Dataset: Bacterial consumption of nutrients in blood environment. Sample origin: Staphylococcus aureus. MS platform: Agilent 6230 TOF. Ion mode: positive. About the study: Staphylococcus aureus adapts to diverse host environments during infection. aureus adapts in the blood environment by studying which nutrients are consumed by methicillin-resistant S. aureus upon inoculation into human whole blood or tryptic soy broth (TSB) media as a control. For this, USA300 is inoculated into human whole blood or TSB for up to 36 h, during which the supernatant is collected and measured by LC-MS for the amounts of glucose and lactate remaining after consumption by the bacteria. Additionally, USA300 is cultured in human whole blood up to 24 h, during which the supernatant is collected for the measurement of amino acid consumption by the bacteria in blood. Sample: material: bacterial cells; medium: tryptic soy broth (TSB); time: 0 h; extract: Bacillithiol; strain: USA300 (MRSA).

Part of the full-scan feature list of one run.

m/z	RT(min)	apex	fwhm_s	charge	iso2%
281.144	21.84	1.4e4	6	-	-
200.052	21.84	1.4e4	8	-	-
296.157	21.84	9.5e3	14	-	-
277.131	21.86	1.4e4	7	-	-
288.113	21.86	9.6e3	18	-	-
159.000	21.87	1.3e4	16	-	-
323.166	21.87	1.0e4	8	-	-
216.089	21.87	9.6e3	10	-	-
218.149	21.87	8.1e3	41	-	-
280.159	21.89	1.2e4	57	-	-
264.098	21.89	7.9e3	13	-	-
171.087	21.91	2.1e4	86	-	-
297.158	21.91	1.4e4	54	-	-
199.086	21.91	1.2e4	20	-	-
236.105	21.91	1.1e4	9	-	-
233.078	21.92	1.9e4	19	-	-
127.069	21.94	3.3e4	34	-	-
250.178	21.94	7.1e3	9	-	-
182.091	21.96	1.8e4	78	-	-
232.106	21.96	1.7e4	35	-	-
246.123	21.96	1.6e4	45	-	-
212.103	21.96	9.8e3	15	-	-
192.120	21.96	8.8e3	13	-	-
76.036	21.97	2.1e4	74	-	-
287.093	21.97	1.1e4	19	-	-
325.166	21.99	1.0e4	9	-	-
254.116	21.99	8.9e3	23	-	-
345.012	21.99	7.7e3	13	-	-
145.010	21.99	7.1e3	16	-	-
132.084	22.01	2.3e4	19	-	-
159.003	22.01	1.4e4	29	-	-
277.125	22.01	1.4e4	11	-	-
305.119	22.01	1.1e4	30	-	-
121.555	22.01	8.0e3	21	-	-
149.118	22.04	2.6e4	13	-	-
272.105	22.04	1.2e4	6	-	-
189.063	22.04	8.9e3	63	-	-
218.146	22.04	7.5e3	13	-	-
291.111	22.06	1.1e4	26	-	-
278.205	22.07	2.0e4	9	-	-
279.128	22.07	1.6e4	8	-	-
337.054	22.07	1.4e4	59	-	-
175.032	22.07	9.5e3	8	-	-
399.247	22.07	8.9e3	31	-	-
276.215	22.07	8.2e3	191	-	-
369.195	22.09	8.1e3	8	-	-
210.101	22.11	2.5e4	205	-	-
234.111	22.11	1.3e4	14	-	-
314.003	22.11	1.3e4	8	-	-
172.089	22.11	1.2e4	10	-	-
287.089	22.11	1.1e4	8	-	-
219.054	22.11	1.1e4	199	-	-
266.117	22.11	8.4e3	19	-	-
285.115	22.12	1.5e4	40	-	-
323.162	22.12	1.2e4	7	-	-
219.121	22.12	9.5e3	5	-	-
185.594	22.12	9.2e3	9	-	-
381.211	22.12	7.9e3	37	-	-
279.212	22.12	7.2e3	6	-	-
215.116	22.14	2.5e4	83	-	-
322.190	22.14	1.9e4	48	-	-
413.227	22.14	9.5e3	102	-	-
218.150	22.14	8.6e3	61	-	-
115.045	22.16	3.5e4	26	-	-
293.139	22.16	3.2e4	36	-	-
279.131	22.16	1.7e4	50	-	-
159.006	22.16	1.5e4	12	-	-
276.990	22.17	9.1e3	39	-	-
228.095	22.21	2.8e4	15	-	-
232.101	22.21	1.7e4	5	-	-
234.114	22.21	1.3e4	5	-	-
321.028	22.21	8.9e3	34	-	-
145.007	22.21	7.6e3	30	-	-
233.082	22.24	1.8e4	5	-	-
199.085	22.24	1.1e4	10	-	-
291.107	22.24	1.1e4	30	-	-
351.183	22.24	8.6e3	31	-	-
151.126	22.24	8.6e3	23	-	-
266.113	22.24	8.2e3	10	-	-
159.078	22.24	7.6e3	21	-	-
369.191	22.24	7.4e3	9	-	-
281.143	22.26	1.5e4	50	-	-
213.103	22.27	1.9e4	138	-	-
276.084	22.27	1.3e4	51	-	-
199.092	22.27	1.3e4	22	-	-
287.088	22.27	1.1e4	6	-	-
256.118	22.27	7.8e3	11	-	-
270.121	22.29	1.1e4	9	-	-
199.127	22.29	8.7e3	10	-	-
241.098	22.31	3.7e4	70	-	-
265.111	22.31	2.7e4	8	-	-
232.105	22.31	1.6e4	8	-	-
277.131	22.32	1.4e4	12	-	-
252.987	22.32	9.4e3	36	-	-
314.043	22.32	7.3e3	7	-	-
369.990	22.32	7.1e3	61	-	-
316.978	22.34	8.7e3	21	-	-
369.202	22.34	7.5e3	26	-	-
258.171	22.34	7.3e3	60	-	-
323.162	22.36	1.1e4	52	-	-
